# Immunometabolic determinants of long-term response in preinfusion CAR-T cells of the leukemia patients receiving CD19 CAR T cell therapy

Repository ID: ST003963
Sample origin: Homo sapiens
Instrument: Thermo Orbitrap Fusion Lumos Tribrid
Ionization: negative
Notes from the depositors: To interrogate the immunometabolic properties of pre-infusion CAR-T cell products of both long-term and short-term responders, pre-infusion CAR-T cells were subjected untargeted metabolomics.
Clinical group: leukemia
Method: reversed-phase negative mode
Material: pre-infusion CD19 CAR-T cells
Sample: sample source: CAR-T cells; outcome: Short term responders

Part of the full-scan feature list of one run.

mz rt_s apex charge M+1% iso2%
197.8091 262 1.3e5 - - -
127.0151 262 1.2e5 - - -
121.0446 262 1.2e5 - - -
128.0355 262 1.1e5 - - -
160.8424 262 6.5e4 - - -
112.9994 262 2.5e5 - - -
195.8118 262 1.0e5 - - -
162.8394 262 6.2e4 - - -
199.8064 262 6.1e4 - - -
215.8687 263 1.4e5 - - -
125.8734 263 6.5e4 - - -
111.0202 263 1.0e5 - - -
225.8975 263 1.0e5 - - -
217.8657 263 9.0e4 - - -
307.8564 263 6.3e4 - - -
126.9052 264 3.2e5 - - -
122.0249 264 1.2e5 - - -
116.0355 264 6.6e4 - - -
161.0459 265 1.4e5 - - -
111.0201 266 1.1e5 - - -
199.0082 266 9.1e4 - - -
207.9307 266 1.9e5 - - -
198.9377 267 5.6e4 - - -
120.0566 269 1.1e5 - - -
133.0602 270 1.6e5 - - -
165.0501 270 1.5e5 - - -
150.8154 270 1.4e5 - - -
202.0993 270 9.1e4 - - -
201.6840 270 8.3e4 - - -
136.0519 270 7.5e4 - - -
187.0614 270 5.8e4 - - -
116.0353 270 5.6e4 - - -
361.0641 270 5.5e4 - - -
352.0660 270 5.0e4 - - -
325.1309 270 3.7e5 - - -
145.0509 270 2.9e5 1 6 -
530.1204 270 2.7e5 - - -
341.0958 270 2.5e5 - - -
202.0931 270 2.4e5 - - -
233.9933 270 1.9e5 - - -
355.0570 270 1.5e5 - - -
269.9700 270 1.4e5 - - -
359.0688 270 1.4e5 - - -
105.0743 270 1.0e5 - - -
195.0610 270 1.0e5 - - -
354.0653 270 9.9e4 - - -
392.0372 270 8.9e4 - - -
202.1027 270 7.7e4 - - -
149.0648 270 6.9e4 - - -
183.0606 270 6.2e4 - - -
190.0819 270 6.1e4 - - -
365.0762 270 5.8e4 - - -
808.2859 270 5.6e4 - - -
291.9990 270 5.5e4 - - -
189.0267 270 5.3e4 - - -
149.0557 270 5.2e4 - - -
347.1129 271 3.9e5 - - -
219.0582 271 2.8e5 - - -
379.0502 271 2.4e5 - - -
552.1025 271 1.5e5 1 36 -
172.0495 271 1.2e5 - - -
201.9987 271 8.4e4 - - -
285.9645 271 7.8e4 - - -
240.9668 271 6.8e4 - - -
363.0779 271 6.7e4 - - -
236.0484 271 4.9e4 - - -
275.9356 272 3.7e5 - - -
277.9326 272 2.3e5 - - -
207.0054 272 8.1e4 - - -
151.3252 272 7.8e4 - - -
202.4722 272 6.8e4 - - -
209.0290 272 6.6e4 - - -
295.9932 272 3.8e5 - - -
311.9125 272 3.3e5 - - -
313.9095 272 3.2e5 - - -
369.0947 272 1.2e5 - - -
315.9064 272 9.5e4 - - -
202.4751 272 6.1e4 3 53 -
784.1501 272 6.0e4 1 32 -
235.0231 273 6.6e4 - - -
197.8088 273 2.8e5 - - -
195.8115 273 2.3e5 - - -
199.8062 273 1.3e5 - - -
241.0402 273 8.4e4 - - -
255.8224 273 6.3e4 - - -
152.1168 274 1.2e5 - - -
274.0892 275 6.9e4 - - -
112.9994 277 2.2e5 - - -
111.0201 277 1.1e5 - - -
115.9208 278 6.6e4 - - -
126.9052 278 3.5e5 - - -
143.0716 278 4.9e4 - - -
127.0151 279 1.2e5 - - -
111.0201 280 1.1e5 - - -
202.0549 280 6.5e4 - - -
144.9236 280 6.2e4 - - -
124.1221 283 9.3e4 - - -
202.0575 283 5.8e4 - - -
128.0355 283 1.2e5 - - -
115.9209 283 6.8e4 - - -
